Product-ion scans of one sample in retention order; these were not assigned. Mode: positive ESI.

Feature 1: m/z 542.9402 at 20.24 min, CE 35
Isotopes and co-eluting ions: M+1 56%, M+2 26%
mz_array = [145.182,170.011,184.183,226.979,247.108,250.980,273.995,274.266,291.960,314.940,415.362,422.114,530.214]
intensity_array = [31.4,33.7,28.4,38.8,28.5,59.8,35.9,35.7,100.0,29.4,28.0,30.5,31.1]

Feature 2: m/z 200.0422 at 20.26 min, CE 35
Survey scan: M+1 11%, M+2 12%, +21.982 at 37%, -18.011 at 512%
mz_array = [52.011,63.989,69.071,125.065,132.966,134.999,136.000,150.977,153.009,154.010,158.015,159.016,176.025,176.989,177.026,182.032,194.987,200.042]
intensity_array = [6.5,7.4,7.3,7.3,10.2,7.9,52.3,20.8,11.3,71.7,7.4,49.3,9.6,9.6,100.0,10.6,75.8,9.0]

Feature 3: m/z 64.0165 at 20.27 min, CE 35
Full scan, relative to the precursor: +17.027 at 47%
mz_array = [51.086,61.072]
intensity_array = [100.0,78.2]

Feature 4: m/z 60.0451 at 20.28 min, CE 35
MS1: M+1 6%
mz_array = [60.045,60.082]
intensity_array = [100.0,0.8]

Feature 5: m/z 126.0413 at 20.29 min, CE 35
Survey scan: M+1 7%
mz_array = [65.008,73.044,83.015,85.051,100.025,101.025,102.022,103.005,103.019,103.026,119.036,120.015,120.033,121.015,121.036]
intensity_array = [10.1,8.9,9.7,20.7,22.9,99.6,100.0,11.8,15.4,75.5,56.4,14.2,76.8,88.1,66.5]

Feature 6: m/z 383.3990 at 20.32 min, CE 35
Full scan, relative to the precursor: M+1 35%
mz_array = [57.089,86.067,99.090,100.887,155.112,175.215,181.923,227.797,248.947,266.957,267.958,282.936,290.924,308.936,321.214]
intensity_array = [31.7,30.7,32.5,38.0,33.4,42.2,33.9,34.1,63.5,100.0,51.4,37.8,87.2,46.6,35.9]

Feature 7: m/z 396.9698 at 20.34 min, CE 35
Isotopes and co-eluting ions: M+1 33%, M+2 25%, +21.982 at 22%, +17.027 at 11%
mz_array = [55.002,192.990,211.000,216.005,234.016,239.021,274.961,299.130,329.906,370.897]
intensity_array = [28.0,83.4,66.9,100.0,60.3,46.0,58.8,46.4,27.6,58.5]

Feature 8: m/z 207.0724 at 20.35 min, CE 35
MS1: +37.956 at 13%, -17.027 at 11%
mz_array = [100.025,118.035,143.030,161.041,167.826,177.148,184.196,194.215,198.971]
intensity_array = [24.1,33.8,100.0,36.3,13.0,18.2,15.4,16.2,23.0]

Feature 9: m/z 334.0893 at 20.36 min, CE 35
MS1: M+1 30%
mz_array = [62.024,135.884,226.968,226.981,234.995,286.042,288.058,288.333,304.052,306.068,311.073,319.034]
intensity_array = [5.6,7.2,8.6,8.6,8.4,10.3,100.0,7.4,8.7,79.1,13.7,7.1]

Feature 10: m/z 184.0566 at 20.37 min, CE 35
mz_array = [100.025,117.051,118.035,119.988,120.015,120.033,135.062,136.000,136.046,136.996,137.997,138.043,141.051,143.030,143.049,154.010,154.072,155.007,156.008,160.013,161.013,161.041,161.059,178.023,179.024,179.051,179.070,184.057]
intensity_array = [6.3,31.2,20.5,10.6,3.9,3.2,22.3,3.5,24.8,26.2,85.7,3.3,3.4,15.7,8.0,5.2,3.1,45.3,100.0,3.5,29.8,43.7,9.9,7.0,48.9,16.3,3.4,2.8]

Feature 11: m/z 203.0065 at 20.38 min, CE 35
mz_array = [82.907,100.025,118.035,128.954,138.965,138.994,155.007,156.968,156.975,156.996,157.004,161.096,162.010,174.985,179.981,179.990,180.011,180.021,197.992,198.002,203.007]
intensity_array = [4.9,27.4,26.9,10.1,4.8,6.6,5.3,4.5,22.2,7.2,4.9,15.9,5.0,32.5,16.2,100.0,5.7,5.6,32.6,63.2,10.6]

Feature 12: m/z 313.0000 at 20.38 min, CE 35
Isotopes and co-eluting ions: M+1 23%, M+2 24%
mz_array = [64.097,75.075,79.081,85.063,91.055,127.884,132.823,134.999,149.024,153.010,158.015,176.026,181.031,193.134,199.041,217.171,217.185,271.930,286.906,289.926,289.942,304.916,307.939]
intensity_array = [10.5,9.7,9.5,9.3,100.0,9.4,9.3,26.4,31.6,38.4,48.6,82.8,24.5,9.8,19.4,20.7,44.9,14.6,15.5,17.0,18.2,18.5,16.5]

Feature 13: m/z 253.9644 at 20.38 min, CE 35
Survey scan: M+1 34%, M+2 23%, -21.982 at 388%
mz_array = [64.063,82.931,164.980,211.774,212.938,219.103,230.949,248.947,253.964]
intensity_array = [4.7,4.5,4.1,5.5,87.4,8.6,100.0,44.1,11.1]

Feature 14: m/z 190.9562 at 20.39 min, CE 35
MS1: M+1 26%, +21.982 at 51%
mz_array = [78.923,108.904,116.071,117.074,148.112,190.956]
intensity_array = [4.9,8.3,5.1,4.6,6.1,100.0]

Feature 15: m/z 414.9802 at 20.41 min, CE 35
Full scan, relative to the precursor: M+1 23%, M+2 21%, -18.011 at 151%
mz_array = [80.070,119.086,119.880,156.941,205.807,216.135,216.145,250.981,251.981,269.992,274.998,293.678,357.416,391.930]
intensity_array = [12.7,38.9,14.9,11.2,11.8,22.7,100.0,16.9,89.1,12.6,18.2,12.1,12.7,21.7]

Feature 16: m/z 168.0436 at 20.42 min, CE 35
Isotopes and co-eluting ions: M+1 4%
mz_array = [78.023,84.012,100.025,102.022,104.002,118.035,120.033,121.015,122.012,125.038,127.017,140.022,143.049,145.028,163.020,163.038,168.043]
intensity_array = [3.1,8.2,2.9,79.0,4.1,2.1,66.3,2.1,29.5,4.8,2.9,13.6,3.2,100.0,6.2,31.8,7.4]

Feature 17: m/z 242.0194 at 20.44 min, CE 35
mz_array = [151.977,172.117,192.990,194.987,195.988,210.965,212.998,213.989,213.999,216.004,216.970,218.003,218.966,219.004,226.958,230.191,232.000,236.868,236.948,236.968,237.015]
intensity_array = [6.5,4.6,5.6,15.3,100.0,6.5,15.7,15.1,88.2,5.1,4.6,5.1,46.4,41.7,5.0,4.5,5.0,4.0,13.8,6.2,35.4]

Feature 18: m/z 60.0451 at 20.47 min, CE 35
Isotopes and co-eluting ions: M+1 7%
mz_array = [60.045,60.082]
intensity_array = [100.0,0.8]

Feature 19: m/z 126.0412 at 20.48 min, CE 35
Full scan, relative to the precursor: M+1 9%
mz_array = [83.015,85.051,100.025,100.128,101.025,101.029,102.022,103.026,118.035,119.036,120.014,120.033,121.015,121.036]
intensity_array = [11.7,33.8,14.1,8.2,63.5,12.3,88.7,72.3,9.4,47.9,13.5,67.3,100.0,54.8]

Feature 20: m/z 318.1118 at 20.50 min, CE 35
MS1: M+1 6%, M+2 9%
mz_array = [128.056,146.066,201.007,219.017,230.033,234.028,248.044,254.033,268.049,270.064,272.044,272.064,272.080,277.086,286.059,288.075,290.091,293.079,295.096,312.957,313.107,318.112]
intensity_array = [4.6,3.4,5.7,12.7,12.5,2.4,48.5,24.0,8.9,21.4,16.6,2.1,16.8,2.6,5.7,14.7,77.9,2.5,70.6,2.3,100.0,14.3]

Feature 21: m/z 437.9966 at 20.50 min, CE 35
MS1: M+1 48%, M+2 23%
mz_array = [51.071,88.074,89.060,135.869,165.119,219.891,242.129,272.963,274.960,324.343,379.745,408.061]
intensity_array = [13.7,13.0,15.4,13.5,13.4,43.7,12.6,14.5,100.0,14.6,17.6,14.2]

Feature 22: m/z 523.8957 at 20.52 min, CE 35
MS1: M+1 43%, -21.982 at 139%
mz_array = [85.963,121.118,130.853,159.117,190.134,272.961,332.400,363.729]
intensity_array = [17.7,17.6,18.6,21.3,18.4,100.0,20.6,18.7]

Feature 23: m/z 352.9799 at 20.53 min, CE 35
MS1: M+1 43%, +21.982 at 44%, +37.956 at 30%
mz_array = [65.002,82.871,100.065,121.984,144.910,149.030,192.990,211.000,216.005,218.794,234.016,239.022,240.153,278.294,278.710,315.764,326.887]
intensity_array = [14.3,12.5,12.1,13.4,12.4,12.5,92.9,100.0,75.8,41.0,65.8,37.0,12.1,12.1,13.6,13.4,17.6]

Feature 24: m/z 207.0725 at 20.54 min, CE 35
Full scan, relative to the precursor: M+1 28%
mz_array = [58.068,75.092,143.030,161.041,198.971]
intensity_array = [16.5,17.7,100.0,19.1,46.9]

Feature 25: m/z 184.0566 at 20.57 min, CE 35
mz_array = [71.923,74.988,100.025,117.051,118.035,119.988,134.999,135.062,136.000,136.046,136.997,137.997,138.043,143.030,143.049,154.010,155.007,156.008,158.078,160.013,161.014,161.041,161.059,177.026,178.023,179.024,179.051,184.057]
intensity_array = [3.6,3.0,10.9,35.1,24.4,12.2,3.9,32.1,4.6,25.6,31.3,90.1,4.7,18.3,7.4,5.5,39.1,100.0,3.3,9.1,34.6,54.5,10.9,4.0,9.4,52.2,14.9,6.8]

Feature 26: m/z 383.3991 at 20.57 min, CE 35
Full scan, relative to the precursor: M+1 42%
mz_array = [77.923,101.860,101.940,106.956,111.043,141.918,159.061,248.947,266.957,290.924,337.928]
intensity_array = [28.7,30.8,30.0,27.8,27.4,33.6,29.4,39.5,100.0,63.9,30.7]

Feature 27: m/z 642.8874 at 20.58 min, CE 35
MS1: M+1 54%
mz_array = [56.898,84.037,148.193,179.952,190.986,218.040,236.082,288.926,306.937,390.461]
intensity_array = [57.7,55.4,54.1,56.1,65.2,78.4,66.4,100.0,77.9,58.9]

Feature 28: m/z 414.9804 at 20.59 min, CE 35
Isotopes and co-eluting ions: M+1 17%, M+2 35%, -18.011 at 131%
mz_array = [56.052,62.067,100.068,119.086,147.182,159.152,171.912,177.120,215.834,231.108,233.970,250.981,251.981,254.974,274.996,301.975,382.105,391.931]
intensity_array = [11.1,13.5,12.5,42.8,13.9,14.9,14.3,13.4,100.0,16.2,14.8,19.2,65.7,16.6,29.5,18.6,11.8,22.7]

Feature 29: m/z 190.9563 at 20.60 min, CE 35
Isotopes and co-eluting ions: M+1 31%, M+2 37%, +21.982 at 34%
mz_array = [79.091,101.065,108.103,136.044,190.956]
intensity_array = [5.0,4.2,3.8,5.2,100.0]

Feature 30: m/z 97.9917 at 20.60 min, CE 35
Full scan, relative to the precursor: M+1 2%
mz_array = [56.966]
intensity_array = [100.0]

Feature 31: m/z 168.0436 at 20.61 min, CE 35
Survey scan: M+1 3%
mz_array = [78.022,84.012,101.026,102.022,104.002,119.036,120.033,122.012,125.038,127.017,140.004,140.022,143.049,144.031,145.028,163.020,163.038,168.044]
intensity_array = [2.6,6.3,2.9,72.5,4.0,2.3,62.8,29.7,5.5,3.0,2.3,16.4,4.5,3.4,100.0,3.8,30.2,7.5]

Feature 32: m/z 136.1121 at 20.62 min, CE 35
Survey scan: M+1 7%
mz_array = [121.089,136.112]
intensity_array = [1.2,100.0]

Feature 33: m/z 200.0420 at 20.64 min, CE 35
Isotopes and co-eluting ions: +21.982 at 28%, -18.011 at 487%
mz_array = [52.004,79.065,100.872,126.871,132.966,134.964,134.999,136.000,150.976,153.010,154.010,159.016,176.026,176.980,176.988,177.026,192.989,194.987,200.041]
intensity_array = [5.6,5.5,6.0,5.5,7.3,6.3,6.9,60.1,19.9,10.4,67.3,56.0,8.4,14.6,8.3,100.0,6.4,56.6,7.0]

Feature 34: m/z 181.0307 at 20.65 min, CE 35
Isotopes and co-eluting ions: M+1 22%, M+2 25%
mz_array = [116.989,134.999,153.009,158.015,176.025,181.031]
intensity_array = [5.3,94.7,100.0,31.5,49.9,2.1]

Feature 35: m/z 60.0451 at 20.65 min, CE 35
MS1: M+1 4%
mz_array = [60.045,60.082]
intensity_array = [100.0,0.8]

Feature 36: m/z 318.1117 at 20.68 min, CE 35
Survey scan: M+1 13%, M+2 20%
mz_array = [128.056,132.050,146.066,201.006,218.985,219.017,230.033,248.044,254.033,268.049,270.064,272.044,272.080,277.086,286.059,288.075,290.090,294.937,295.096,301.998,313.106,318.112]
intensity_array = [5.7,2.0,4.2,4.8,5.8,11.3,14.0,47.6,25.2,8.7,19.8,17.6,20.7,2.4,7.7,22.1,82.6,3.3,81.2,2.2,100.0,15.0]

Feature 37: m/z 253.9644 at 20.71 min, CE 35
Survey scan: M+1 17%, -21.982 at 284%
mz_array = [76.043,80.093,127.123,132.147,142.990,191.136,212.938,220.960,230.949,248.947,249.271,253.964]
intensity_array = [4.7,4.5,4.1,4.9,4.7,4.6,94.4,4.8,100.0,48.1,4.7,15.3]

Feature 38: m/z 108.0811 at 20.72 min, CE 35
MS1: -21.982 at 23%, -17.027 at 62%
mz_array = [57.047,78.054,92.857,108.081]
intensity_array = [2.6,2.6,2.2,100.0]

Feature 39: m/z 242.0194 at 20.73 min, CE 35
mz_array = [76.043,109.035,151.977,174.993,192.989,193.991,194.987,195.988,211.000,212.988,212.997,213.989,213.998,216.065,218.002,218.966,219.004,232.000,236.947,236.968,237.015,242.020]
intensity_array = [3.7,3.4,5.3,4.0,5.4,4.1,17.1,100.0,5.3,4.1,21.2,12.0,83.1,28.9,5.3,43.6,43.9,8.7,16.7,9.1,31.8,5.9]

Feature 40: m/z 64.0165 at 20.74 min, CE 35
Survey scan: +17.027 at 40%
mz_array = [59.874,60.428]
intensity_array = [89.5,100.0]

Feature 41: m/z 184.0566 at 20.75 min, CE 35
mz_array = [100.025,116.856,117.051,118.035,119.988,135.062,136.000,136.045,136.996,137.997,138.043,143.004,143.030,143.049,154.011,155.007,156.008,160.013,161.013,161.041,161.059,164.950,167.107,178.023,179.024,179.051,181.084,184.057]
intensity_array = [6.4,3.2,38.8,18.0,10.7,28.5,6.6,17.7,32.6,81.8,4.0,2.9,12.8,8.4,4.8,36.4,100.0,7.7,28.0,55.6,8.2,2.6,2.8,9.3,50.0,22.3,2.7,4.2]

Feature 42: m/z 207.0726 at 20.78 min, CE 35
mz_array = [51.993,100.025,143.030,161.041,198.971]
intensity_array = [11.9,36.7,100.0,17.8,17.2]

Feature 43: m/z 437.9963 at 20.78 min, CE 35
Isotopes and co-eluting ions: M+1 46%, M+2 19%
mz_array = [50.938,58.004,72.971,75.002,82.888,103.040,215.089,215.102,219.783,227.079,274.960,309.781,345.248]
intensity_array = [10.2,9.5,10.7,10.6,11.6,10.3,99.2,19.7,11.5,14.0,100.0,11.9,12.0]

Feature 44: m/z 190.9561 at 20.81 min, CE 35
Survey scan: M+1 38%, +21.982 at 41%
mz_array = [69.018,71.042,108.904,117.074,154.949,190.956]
intensity_array = [3.2,3.7,4.4,5.2,3.9,100.0]

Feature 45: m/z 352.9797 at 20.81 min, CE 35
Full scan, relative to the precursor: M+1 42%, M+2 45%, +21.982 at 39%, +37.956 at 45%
mz_array = [55.036,61.984,107.051,139.947,155.828,179.905,192.990,195.873,211.000,216.006,226.970,234.016,239.022,241.026,274.960,286.935,321.812]
intensity_array = [13.9,14.1,12.0,14.9,11.7,13.7,77.6,14.5,100.0,75.3,12.6,65.5,37.4,12.7,14.0,15.5,13.2]

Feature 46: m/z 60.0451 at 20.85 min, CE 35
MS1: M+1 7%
mz_array = [60.045,60.081]
intensity_array = [100.0,0.7]

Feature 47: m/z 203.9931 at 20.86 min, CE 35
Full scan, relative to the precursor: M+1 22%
mz_array = [61.931,78.102,136.988,138.142,148.166,153.047,154.998,160.003,173.009,175.986,178.014,180.909,180.977,180.992,183.198,198.814,198.920,198.989,199.003]
intensity_array = [2.7,2.9,5.4,3.2,3.1,2.9,100.0,3.5,22.5,3.6,52.6,5.7,3.0,5.8,2.8,2.8,4.8,2.7,4.7]

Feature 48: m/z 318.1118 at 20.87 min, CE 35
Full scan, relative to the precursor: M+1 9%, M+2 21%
mz_array = [128.056,146.066,201.007,219.017,220.938,230.033,248.044,254.033,268.049,270.064,272.044,272.080,277.085,286.059,288.075,290.090,293.080,295.096,313.106,318.112]
intensity_array = [4.0,2.8,5.2,8.4,3.8,11.2,40.7,22.8,9.1,17.6,15.5,13.2,2.8,6.7,17.5,77.4,3.6,73.0,100.0,10.8]

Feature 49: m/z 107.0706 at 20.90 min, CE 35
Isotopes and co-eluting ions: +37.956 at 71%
mz_array = [79.115,82.941,91.114]
intensity_array = [80.5,100.0,75.7]

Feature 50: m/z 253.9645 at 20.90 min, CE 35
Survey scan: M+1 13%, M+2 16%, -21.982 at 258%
mz_array = [54.908,77.902,107.856,212.938,230.949,248.947,253.964]
intensity_array = [4.9,5.0,4.7,100.0,92.4,65.7,10.2]

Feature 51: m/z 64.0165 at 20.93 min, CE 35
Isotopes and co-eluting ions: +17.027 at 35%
mz_array = [50.631,52.306]
intensity_array = [100.0,91.8]

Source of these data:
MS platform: Q Exactive
Method: HILIC positive mode DDA
Run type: pooled QC
Sample: material: Marine particulate matter; chromatography: HILIC; SeQuant ZIC- pHILIC (150 x 2.1mm,5um)
Study: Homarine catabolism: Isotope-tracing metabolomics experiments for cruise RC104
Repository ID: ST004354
